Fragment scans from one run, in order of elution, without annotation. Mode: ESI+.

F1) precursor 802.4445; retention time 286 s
136.0772/3, 165.0877/4, 174.0571/6, 253.1652/10, 289.0871/9, 368.1937/8
401.2903/5, 490.1971/6, 514.3674/28, 515.3700/6, 558.2726/9, 613.2659/5
689.3694/4, 802.4448/100

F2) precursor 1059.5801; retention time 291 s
212.1355/1, 237.1341/1, 243.1338/1, 322.2273/1, 350.2220/1, 356.2141/1
401.3389/1, 473.1818/1, 497.2866/1, 609.3801/1, 687.3434/2, 704.3755/1
1059.5781/100

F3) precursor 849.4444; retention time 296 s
129.1017/12, 136.0756/100, 137.0779/6, 141.1018/7, 169.0974/6, 200.1382/8
297.1081/33, 297.1927/11, 299.1734/7, 339.2009/12, 368.2266/13, 423.2686/6
499.2656/14, 502.2661/7

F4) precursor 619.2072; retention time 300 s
140.1060/16, 255.2101/20, 331.9498/10, 393.9684/22, 413.9766/16, 415.9711/13
435.2695/16, 455.9850/21, 475.9900/25, 477.9868/37, 540.0042/100, 558.0138/42
574.3709/18, 575.3760/10

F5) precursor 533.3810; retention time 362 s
184.0742/30, 185.0742/3, 531.3659/43, 533.3795/100

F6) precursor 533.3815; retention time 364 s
184.0732/4, 530.3463/3, 531.3636/49, 533.3789/100

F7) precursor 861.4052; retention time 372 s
163.0602/3, 261.2169/3, 262.2268/2, 353.2681/2, 439.1937/4, 699.3641/2
861.4052/100

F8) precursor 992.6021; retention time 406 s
184.0712/10, 216.0622/6, 263.2351/4, 306.2790/10, 337.2725/100, 338.2760/26
417.2350/4, 460.2796/15, 461.2849/7, 478.2916/82, 479.2952/23, 520.3389/10

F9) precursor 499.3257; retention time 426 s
104.1072/21, 125.0005/7, 184.0729/100, 185.0777/7, 313.2726/4, 337.2725/10
339.2871/5, 459.2462/10, 496.3380/14, 497.3425/8

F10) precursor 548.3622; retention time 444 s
104.1069/20, 124.9987/5, 184.0728/100, 185.0763/10, 258.1086/9, 333.2770/26
334.2790/9, 376.3145/7, 407.3163/22, 408.3246/9, 487.2796/5, 505.2916/7
506.2947/6, 530.3599/9

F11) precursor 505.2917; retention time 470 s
98.9833/22, 155.0156/5, 173.0209/9, 179.1434/16, 201.1653/6, 277.2169/6
333.2773/100, 334.2811/21, 351.2856/6, 407.3163/18, 502.3955/7, 505.2867/7

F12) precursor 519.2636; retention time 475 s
184.0720/18, 519.2648/100

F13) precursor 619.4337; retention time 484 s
289.9442/7, 331.9537/16, 351.9588/12, 393.9716/22, 413.9758/16, 415.9688/15
455.9855/22, 457.9821/7, 475.9900/24, 477.9873/36, 540.0038/100, 541.0045/10
558.0157/38, 619.4359/60

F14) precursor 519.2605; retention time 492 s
184.0727/12, 307.1087/4, 363.1711/5, 519.2615/100

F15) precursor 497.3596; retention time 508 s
256.8376/4, 495.3408/4, 497.3583/100

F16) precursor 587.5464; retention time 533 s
587.4674/3, 587.5493/100

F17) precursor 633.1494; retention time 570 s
223.0642/2, 225.0567/2, 285.0114/3, 299.0638/3, 300.0657/4, 301.0553/4
355.0699/5, 356.0735/2, 357.0665/4, 358.0669/2, 633.1487/100

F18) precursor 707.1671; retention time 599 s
577.5198/3, 707.1664/100

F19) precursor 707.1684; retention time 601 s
184.8906/5, 285.0062/4, 707.1684/100

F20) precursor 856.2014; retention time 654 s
256.8266/7, 317.8799/7, 853.5868/9, 856.2051/100

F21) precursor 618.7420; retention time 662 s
184.8896/20, 321.9155/15, 393.9707/18, 477.9871/56, 540.0024/100, 558.0121/19
618.7427/40

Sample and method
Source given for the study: food metagenome
Instrument: maXis
Preparation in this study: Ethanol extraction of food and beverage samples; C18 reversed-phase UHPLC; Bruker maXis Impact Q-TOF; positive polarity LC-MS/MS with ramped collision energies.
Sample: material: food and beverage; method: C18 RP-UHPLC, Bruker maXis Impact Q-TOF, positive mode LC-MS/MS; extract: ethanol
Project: Global Foodomics dataset 3500
MassIVE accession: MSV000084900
